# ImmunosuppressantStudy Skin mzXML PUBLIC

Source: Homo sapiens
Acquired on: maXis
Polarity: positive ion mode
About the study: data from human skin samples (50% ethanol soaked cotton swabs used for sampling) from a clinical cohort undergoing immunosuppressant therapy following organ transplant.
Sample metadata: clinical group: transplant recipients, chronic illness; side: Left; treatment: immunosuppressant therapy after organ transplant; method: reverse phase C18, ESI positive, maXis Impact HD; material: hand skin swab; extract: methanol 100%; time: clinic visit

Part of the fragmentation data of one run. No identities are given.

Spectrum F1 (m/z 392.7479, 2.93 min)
strong (>30%): 260.1494
medium (5-30%): 109.0656 123.0456 131.0888 133.0708 135.0375 137.0583 149.0233 150.0443 167.0709 169.0499 169.0913 172.0594 177.0908 183.0944 188.0605 189.0570 191.0655 205.0951 209.0755 223.0899 241.0522 261.1526 299.9010 332.2119 341.0966 377.1587 391.2257

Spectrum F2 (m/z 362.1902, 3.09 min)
strong (>30%): 92.0276 107.0851 115.0389 124.0471 128.0671 133.1121 143.0908 145.0229 145.1021 151.0742 155.0296 161.0604 163.1140 165.0118 165.0732 204.0874 207.0713 210.0615 228.1210 232.0765 233.0806 247.1723 250.0878 251.0852 286.0897 294.2069 337.6779 362.1871

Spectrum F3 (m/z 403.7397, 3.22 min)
strong (>30%): 89.0592 133.0852 144.0822 167.0688 174.0712 184.0067 196.0901 207.0525 233.0666 239.1501 251.0769 277.0871 293.0574 324.9517 326.1482 330.9273 361.1525 365.1475 375.1984
medium (5-30%): 125.0407 131.0811 145.0667 165.0964 175.1026 193.1619 203.0812 230.9937 381.1995

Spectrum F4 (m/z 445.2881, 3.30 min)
strong (>30%): 89.0611 133.0859 177.1128
medium (5-30%): 46.0312 80.0557 131.0682 134.0886 161.0655 163.0237 189.0450 194.9872 195.0807 196.0876 217.1057 218.0973 221.1391 233.0682 240.1119 251.0798 265.1564 283.1701 287.1554 295.0935 321.1217 331.1298 331.1720 391.1905

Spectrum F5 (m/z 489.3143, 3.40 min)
strong (>30%): 89.0609 133.0860 177.1122
medium (5-30%): 80.0579 87.0431 102.0649 103.0610 107.0842 111.0753 113.0548 134.0905 143.1061 159.1010 175.0952 195.1194 196.0832 221.1365 222.1364 239.1480 265.0391 283.1812 284.1338 287.1449 301.2098 303.1528 328.2517 375.1961 481.2647

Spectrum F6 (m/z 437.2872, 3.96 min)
strong (>30%): 435.2704 437.2856
medium (5-30%): 81.0728 109.0625 135.0816 137.0911 149.1290 166.0572 167.0724 179.0709 181.0470 184.1065 191.1104 205.1238 213.1177 220.1196 221.0718 223.0871 245.0824 271.0413 296.0203 359.1265 377.2285 381.2209 419.2183 419.2690 420.2725 435.2379

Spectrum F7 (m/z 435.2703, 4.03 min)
strong (>30%): 435.2683
medium (5-30%): 101.1012 107.0874 119.9997 161.0604 162.0679 167.0312 167.0724 171.1042 173.0949 184.1470 214.0636 223.0484 249.0765 277.1803 289.1526 319.1507 322.1823 335.1791 371.1088 377.2322 379.2010 394.1753 406.2703 417.2626 419.2800 433.2105 433.2548

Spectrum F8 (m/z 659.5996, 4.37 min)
strong (>30%): 89.0609 133.0872 177.1119
medium (5-30%): 80.0545 87.0454 102.0681 113.0599 117.0901 124.0803 131.0679 134.0892 163.0734 166.0899 168.1062 195.1188 221.1393 239.1507 281.1512 283.1784 327.2030 349.1846 393.2083 419.2233 481.2762 569.3118 613.3373 614.3430 655.3652

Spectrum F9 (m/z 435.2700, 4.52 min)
strong (>30%): 435.2734
medium (5-30%): 81.0710 97.1009 109.1061 121.0943 125.0615 139.1108 149.1457 156.1252 163.1113 173.1067 174.1237 179.0926 189.1273 190.0580 203.1095 208.0721 249.1480 273.1602 278.1893 292.1591 305.1733 330.1415 333.1609 375.2137 419.2346 433.2202 433.2546

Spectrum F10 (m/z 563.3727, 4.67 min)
strong (>30%): 563.3730
medium (5-30%): 80.0574 133.0835 145.0252 207.0990 207.1349 211.1191 219.0973 229.1386 231.1234 261.0949 273.1465 275.1331 319.1228 390.2231 507.2791 519.3028 561.3407
weak (<5%): 109.1048 155.0692 253.1491 277.1548 294.1316 321.0213 370.8091 403.2529 472.3646 505.3214

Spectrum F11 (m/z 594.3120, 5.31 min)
strong (>30%): 311.1262
medium (5-30%): 115.0369 137.0645 141.0931 142.9402 148.0775 160.0588 167.1111 205.0515 206.0547 211.0924 211.1426 227.1295 245.1384 247.0606 247.1299 249.1050 269.1791 295.1884 311.0655 312.1310 347.2058 351.2097 371.2664 389.2685 395.1617 407.1999 437.2172

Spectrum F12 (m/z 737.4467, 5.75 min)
strong (>30%): 737.4401
medium (5-30%): 77.0501 125.0975 164.0847 165.0913 168.1141 179.1070 181.1114 184.0781 189.1088 227.1234 241.1243 309.2326 319.1834 351.2177 383.2841 386.1864 395.2399 409.2207 466.3341 507.2936 535.2996 549.3472 579.3586 721.4007 730.9008 735.3354 735.4529
